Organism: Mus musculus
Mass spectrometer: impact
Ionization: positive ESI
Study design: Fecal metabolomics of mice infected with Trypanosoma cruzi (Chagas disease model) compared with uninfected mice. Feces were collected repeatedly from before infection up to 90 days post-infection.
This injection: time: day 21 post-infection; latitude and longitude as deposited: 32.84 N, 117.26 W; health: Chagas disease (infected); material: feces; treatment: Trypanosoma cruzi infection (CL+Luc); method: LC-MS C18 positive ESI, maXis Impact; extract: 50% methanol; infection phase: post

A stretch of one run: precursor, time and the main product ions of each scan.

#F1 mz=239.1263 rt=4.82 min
154.081 999
174.096 948
203.115 481
134.066 457
133.022 378
191.063 267
125.059 253
209.073 228
105.045 224
115.012 200
145.076 198
151.034 196
149.018 154
173.053 145
114.049 108
112.997 104
153.073 104
171.040 85
189.047 80
207.057 80
169.046 77
131.006 68
133.058 64
165.050 59
231.094 57
205.080 49
100.035 41
160.064 41

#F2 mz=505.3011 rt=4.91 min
505.301 999
433.281 403
434.285 114
447.296 67
355.269 43
503.295 22
502.322 18

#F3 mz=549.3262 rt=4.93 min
549.326 999
477.305 326
381.318 94
478.309 90
547.363 76
455.314 75
399.329 54
473.327 27
430.304 23
382.320 20
355.265 19
479.311 18
417.337 16
363.305 16
429.301 15
397.314 15

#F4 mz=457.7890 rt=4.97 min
389.253 999
355.265 160
149.101 152
447.243 88
390.257 79
159.122 68
431.266 63
147.122 51
95.092 44
429.232 43

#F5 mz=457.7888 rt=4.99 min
389.253 999
149.100 144
355.265 137
447.245 98
390.256 96
159.122 95
431.266 82
147.120 61
121.107 49
161.138 47
429.225 47

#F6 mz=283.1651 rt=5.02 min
224.129 999
215.124 769
206.118 500
159.123 258
233.134 257
105.076 217
200.118 211
197.112 175
187.112 174
145.106 158
95.092 143
133.106 137
269.111 129
119.091 129
269.193 128
107.091 120
147.121 120
191.111 119
271.124 117
161.138 101
209.126 100
251.099 96
93.075 95
196.101 90
185.051 89
131.091 88
181.093 87
171.123 82
121.107 77
253.112 75
203.061 75
143.089 73
81.076 72
193.042 69
175.030 68
178.105 68

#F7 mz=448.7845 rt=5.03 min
447.244 999
355.266 467
429.233 464
159.121 242
411.225 221
445.227 167
414.338 146
161.136 138
133.105 133
147.120 125
430.237 125
356.268 120
145.106 111
446.233 93
373.276 92
337.254 88
85.034 88
119.091 87
199.151 85
149.135 83
177.131 83
131.091 82
427.216 79
135.121 76
396.328 75
173.137 74
353.249 68
201.169 67
413.356 66
144.106 63
105.076 62
181.126 62
95.091 62
93.074 59
271.208 59
195.142 58

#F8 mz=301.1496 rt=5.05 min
199.994 999
181.985 917
85.035 686
163.974 523
162.118 432
218.004 258
144.107 219
243.153 176
254.003 73
278.039 65
235.996 61
201.991 50
124.081 49
180.105 47
183.980 44
240.998 43
292.053 43
182.988 42
215.121 41

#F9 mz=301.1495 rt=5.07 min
199.994 999
85.035 654
181.985 578
163.974 328
162.117 312
243.154 202
218.006 150
144.107 138
180.106 99
200.993 63
103.044 62
159.122 52
254.006 50
222.987 47
241.128 47
215.124 46
105.077 45
182.987 43
183.980 42

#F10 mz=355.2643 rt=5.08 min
355.259 999
159.123 741
145.106 658
143.090 567
185.138 505
157.107 443
169.107 401
147.121 400
183.122 385
199.154 378
245.157 363
133.105 330
131.092 316
235.152 289
353.250 278
209.137 271
171.123 270
161.137 261
95.090 240
211.154 239
119.092 237
213.167 233
105.075 230
285.187 227
317.235 222
227.149 221
197.136 215
253.162 213
271.173 208
225.168 207
297.189 204
107.091 201
210.144 176
335.241 175
255.213 155
135.123 140

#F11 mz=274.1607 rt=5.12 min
224.128 999
215.123 583
206.121 470
233.134 270
159.121 236
145.106 216
197.111 201
157.106 182
105.074 162
185.054 130
271.125 130
187.111 127
234.954 122
209.123 116
119.091 114
205.109 114
95.090 112
81.075 108
91.061 106
157.021 106
196.094 106
131.092 102
171.120 101
175.033 100
218.128 100
93.076 99
161.136 95
164.081 94
170.086 93
196.117 93
172.088 92
98.982 91
107.092 90
190.104 85
143.056 85
175.093 82

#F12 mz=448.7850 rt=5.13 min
447.245 999
429.234 348
355.266 343
159.121 165
445.228 140
356.270 106
271.209 99
430.238 98
411.224 98
145.107 86
147.121 74
133.106 67
195.142 67
446.282 66
161.137 65
427.218 63
446.237 61
373.276 60
107.091 56
177.133 54
353.250 53
253.195 52
135.121 51
437.277 47
109.106 47
446.787 43
337.255 43
437.781 43
95.092 42
213.168 42
105.076 41

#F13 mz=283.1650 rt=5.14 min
224.129 999
215.125 823
206.119 427
233.134 309
159.121 186
196.099 177
95.092 152
223.122 145
205.109 144
197.112 143
105.075 137
200.117 129
203.108 128
271.124 124
133.106 120
190.098 116
187.112 113
147.122 106
145.106 104
232.126 101
181.093 100
107.091 100
269.111 99
119.091 99
214.117 92
131.091 92
98.981 85
157.106 83
81.076 83
93.076 81
161.137 80
121.107 80
183.092 78
173.137 75
189.091 75
172.087 67

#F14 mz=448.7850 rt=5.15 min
447.243 999
429.233 439
355.266 416
159.122 156
411.224 152
445.229 151
147.122 121
356.270 109
430.235 101
173.137 83
133.106 77
135.122 76
373.277 74
161.137 68
199.153 67
271.209 67
253.198 63
145.107 62
107.091 59
121.105 58
446.277 57
119.090 56
213.166 55
337.255 54
195.143 53
105.076 51
95.091 50
175.153 49
177.131 48
149.139 48
353.250 48
412.225 46
446.238 43

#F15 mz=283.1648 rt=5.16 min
224.129 999
215.124 757
206.118 456
233.134 291
159.122 190
95.091 141
197.113 136
200.117 127
145.107 119
119.091 104
223.121 102
161.137 100
271.126 99
105.075 97
107.091 95
133.105 91
157.106 88
269.109 86
190.099 85
173.136 83
121.106 80
187.107 78
214.115 77
143.060 76
187.097 75
205.111 75
196.099 74
135.122 73
181.094 72
147.121 71
203.107 71
242.141 69
251.098 69
168.084 66
199.152 63
98.981 63

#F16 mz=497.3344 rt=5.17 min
131.076 999
103.081 287
149.102 217
447.246 141
466.257 129
448.246 129
466.324 121
465.252 112
355.266 111
337.252 110
132.079 102
383.297 89
145.107 82
213.165 81
135.121 79
429.232 78
85.069 77
159.122 77
189.124 76
109.105 72
351.186 70
435.255 66
483.268 66
457.289 63
453.261 61
147.121 61
417.244 60
445.229 58
467.255 58
117.096 57
116.075 55
149.134 55
201.169 55
495.268 55
209.138 54
305.213 54

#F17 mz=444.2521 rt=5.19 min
138.096 999
251.179 488
444.254 234
122.065 199
207.151 153
139.098 127
429.231 127
355.266 107
140.109 99
173.137 77
159.122 73
279.173 71
235.148 69
252.183 61
147.120 56
124.081 50
336.196 48
213.166 46
253.194 46
199.154 42
401.228 42
133.106 40
95.090 40

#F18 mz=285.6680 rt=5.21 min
224.128 999
215.123 814
206.119 515
233.133 388
159.122 256
196.099 164
197.112 153
187.110 146
200.119 139
242.140 129
145.107 127
81.076 122
190.097 121
105.076 115
203.106 114
133.107 113
147.122 112
205.109 112
131.092 100
161.137 100
269.109 98
107.091 90
95.091 87
191.111 86
271.126 84
119.091 82
109.106 81
185.137 79
223.122 77
93.075 74
164.084 73
172.086 73
121.105 70
269.192 70
251.098 69
214.115 67

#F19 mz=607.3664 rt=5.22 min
607.368 999
535.347 234
536.351 87
485.261 51
289.156 30
166.092 27
467.250 27
569.245 27
486.260 19
299.143 18
480.251 17
301.161 17
605.354 17
347.162 16
537.354 15
565.218 15
180.105 14
291.173 14
466.236 13
468.210 12
571.257 11
481.248 11
168.106 10
484.242 10
276.005 10
271.149 10

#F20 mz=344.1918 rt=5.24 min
239.149 999
222.189 397
240.152 211
139.024 144
95.091 134
187.041 110
240.198 110
155.149 97
133.107 96
149.137 91
148.082 86
223.177 70
137.136 70
280.177 69
154.164 66
135.087 65
121.105 64
228.056 62
222.048 60
241.142 57
113.010 57
273.174 57
157.105 55

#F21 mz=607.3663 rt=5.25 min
607.367 999
535.345 141
485.258 50
536.346 48
480.245 26
467.249 25
569.246 24
166.090 22
299.142 22
301.158 20
605.312 17
197.083 16
567.226 16
565.213 15
148.080 15
289.155 14
549.361 14
468.217 13
447.247 13
180.108 13
587.261 13
293.188 12
168.106 12
487.270 12
486.268 12
605.371 10
551.239 10
484.239 9
273.164 9
604.321 9
148.009 8
464.221 8
583.225 8
347.165 8
300.151 8
571.261 8

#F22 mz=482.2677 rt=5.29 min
335.193 999
353.203 556
176.111 421
289.194 346
317.184 271
188.148 189
158.101 162
336.195 155
245.169 100
354.207 93
169.138 82
290.197 80
86.102 78
160.080 61
279.174 53
177.115 47
162.117 40

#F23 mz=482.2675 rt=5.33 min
335.193 999
353.203 688
317.183 274
336.196 170
176.112 153
354.206 101
289.194 98
318.187 57
158.102 47
241.159 43
337.201 41

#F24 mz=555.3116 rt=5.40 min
555.312 999
333.209 226
85.034 214
455.314 148
144.106 132
130.091 130
457.330 103
274.113 84
189.167 81
122.032 74
119.090 68
164.042 64
183.070 61
334.211 60
133.106 55
203.184 51
378.267 50
454.301 50
131.075 50
243.150 44
394.297 44
456.318 37
277.094 37
473.325 37
147.122 37
105.076 37
553.253 35
458.334 32
231.177 29
537.258 29
426.266 25
148.102 24
130.055 23
121.107 23
91.060 22
163.153 20

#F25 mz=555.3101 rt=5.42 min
555.311 999
455.314 599
131.075 430
457.328 230
333.210 222
144.107 154
85.034 138
456.319 132
473.322 115
130.091 112
454.303 105
103.081 104
189.168 85
458.336 84
277.093 83
537.256 76
133.106 71
119.091 64
164.042 63
553.252 59
553.330 56
203.183 54
472.311 49
394.300 46
183.068 44
117.095 43
553.288 43
274.113 39
426.270 39
122.033 36
378.269 36
395.227 35
355.262 35
132.077 34
243.148 31
538.261 30

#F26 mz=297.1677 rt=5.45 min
203.116 999
123.049 973
174.095 913
154.081 675
145.076 360
232.137 344
153.073 288
191.063 226
249.105 194
209.073 183
201.102 179
151.033 162
289.136 148
160.062 144
133.023 142
134.064 137
231.091 129
81.076 127
115.011 117
173.088 117
261.160 110
145.105 109
182.092 98
93.076 98
149.138 91
189.046 88
105.077 87
135.124 87
165.089 85
133.059 79
180.104 78
173.047 75
125.059 73
219.094 73
121.106 72
107.091 70

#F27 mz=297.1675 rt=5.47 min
123.049 999
174.096 749
203.116 647
154.080 436
232.137 205
153.073 180
249.106 149
134.065 146
145.075 139
191.063 127
261.158 115
133.058 107
125.059 95
135.121 94
181.086 93
173.085 90
115.010 86
209.074 85
133.020 83
160.060 79
81.074 77
289.134 68
93.074 67
91.059 67
121.108 65
137.067 65
173.138 63
159.122 61
231.093 60
151.033 60
124.052 57
271.125 57
109.108 57
165.092 56
149.063 55
180.077 54

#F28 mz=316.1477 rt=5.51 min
180.106 999
240.059 393
222.048 322
124.080 161
196.070 127
204.039 117
120.087 115
258.071 109
181.109 106
224.063 105
242.075 105
138.094 101
206.054 74
137.064 67
214.077 64
219.146 58
119.089 54
178.058 46

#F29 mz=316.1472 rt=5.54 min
180.106 999
137.065 578
240.056 420
224.065 206
222.048 194
109.106 174
242.074 169
133.106 165
121.106 148
204.038 148
81.075 145
124.081 138
258.069 130
147.124 128
107.091 125
163.154 114
178.061 99
79.060 90
166.092 87
181.110 83
83.092 82
162.096 80
97.107 77
206.052 77
135.121 76
119.090 74
138.099 73
196.067 73
105.077 72
67.061 72
214.082 69
161.137 65
241.066 62
147.005 61
165.168 60
187.157 59

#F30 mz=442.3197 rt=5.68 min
442.318 999
85.035 846
249.188 361
149.102 278
144.106 226
121.106 195
135.123 195
137.101 181
147.120 173
335.193 168
133.106 156
353.203 134
426.201 134
213.167 130
369.281 128
95.091 109
151.116 107
189.132 104
351.222 100
231.179 99
107.089 90
119.092 89
145.106 86
109.104 84
131.089 84
336.194 84
123.123 83
250.194 80
203.185 78
105.077 76
175.119 76
175.153 76
203.149 76
93.074 75
221.195 74
161.139 72

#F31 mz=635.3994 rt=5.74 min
635.400 999
563.378 193
564.382 67
565.385 10

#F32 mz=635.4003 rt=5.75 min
635.400 999
563.379 184
564.382 58
565.384 11

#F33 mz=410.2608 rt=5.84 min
309.260 999
355.267 851
145.106 371
337.257 354
392.249 298
149.137 264
373.271 226
215.183 223
356.272 214
159.121 210
401.257 181
213.167 181
310.264 178
392.755 177
121.106 173
107.091 158
147.122 158
401.756 153
109.107 151
201.166 150
357.278 149
135.121 148
199.153 142
161.138 137
133.106 116
245.156 114
173.136 108
227.147 105
247.175 103
119.092 101
259.169 96
175.153 94
105.075 84
335.195 84
319.247 83
146.110 81

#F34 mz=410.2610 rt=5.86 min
355.266 999
309.262 710
147.122 304
161.138 236
159.122 226
337.254 223
201.168 173
199.152 171
357.280 168
149.137 164
335.190 157
215.185 155
119.090 154
310.267 153
107.090 151
121.105 149
145.107 147
227.186 142
327.270 141
135.121 138
133.108 126
317.179 125
373.277 125
367.218 120
401.254 119
95.092 115
401.758 114
173.137 113
163.155 112
189.167 111
261.192 108
392.254 108
245.158 106
185.137 105
146.111 104
157.104 99

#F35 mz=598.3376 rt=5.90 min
355.266 999
208.065 944
146.065 851
162.060 828
190.055 814
356.270 294
209.067 144
337.256 102
147.068 100
462.273 98
163.062 81
191.058 78
180.107 75
147.122 62
245.154 62
357.275 54
199.151 53
463.264 44

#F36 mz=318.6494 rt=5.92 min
282.032 999
222.012 814
204.001 601
264.022 575
246.011 273
240.025 225
256.052 216
147.123 211
107.091 199
238.042 187
105.076 181
202.023 163
119.092 161
228.056 149
159.120 144
254.037 142
220.035 135
145.107 130
91.060 120
81.075 107
210.049 106
213.166 102
93.075 101
254.207 99
157.107 96
135.121 94
133.107 93
247.170 92
283.041 92
223.011 92
300.039 92
175.151 91
121.104 87
95.091 85
205.005 78
173.134 73

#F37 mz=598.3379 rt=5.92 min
146.065 999
355.266 836
208.064 694
190.054 614
162.060 564
356.269 213
147.068 95
163.064 95
209.069 93
337.255 68
191.057 68
245.157 65
462.272 55

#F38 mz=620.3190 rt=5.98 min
230.046 999
620.321 713
413.266 197
231.049 131
414.272 72

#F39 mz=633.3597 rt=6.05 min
633.360 999
563.379 153
130.091 132
144.107 106
85.035 101
411.257 65
274.115 57
564.383 52
536.241 50
131.091 44
157.106 41
122.034 39
183.069 39
554.248 37
119.090 34
91.062 31
143.089 31
145.105 30
129.074 30
504.314 30
412.258 28
456.312 27
161.137 27
164.042 27
79.060 27
130.053 26
149.139 25
553.248 25
121.108 24
197.138 24
117.077 24
243.150 24
135.121 23
631.426 23
159.121 23
148.104 22

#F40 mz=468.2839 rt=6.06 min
468.284 999
432.275 268
432.776 132
184.078 93
449.258 90
431.250 89
131.075 88
107.090 82
255.141 80
447.245 77
174.099 69
104.113 66
284.158 61
135.123 61
109.107 53
230.122 51
351.250 51
135.087 50
433.273 50
172.078 49
191.110 49
465.254 48
147.121 48
173.136 48
165.097 47
313.179 47
201.100 47
149.102 45
159.124 45
357.281 44
133.107 43
429.236 42
197.099 40
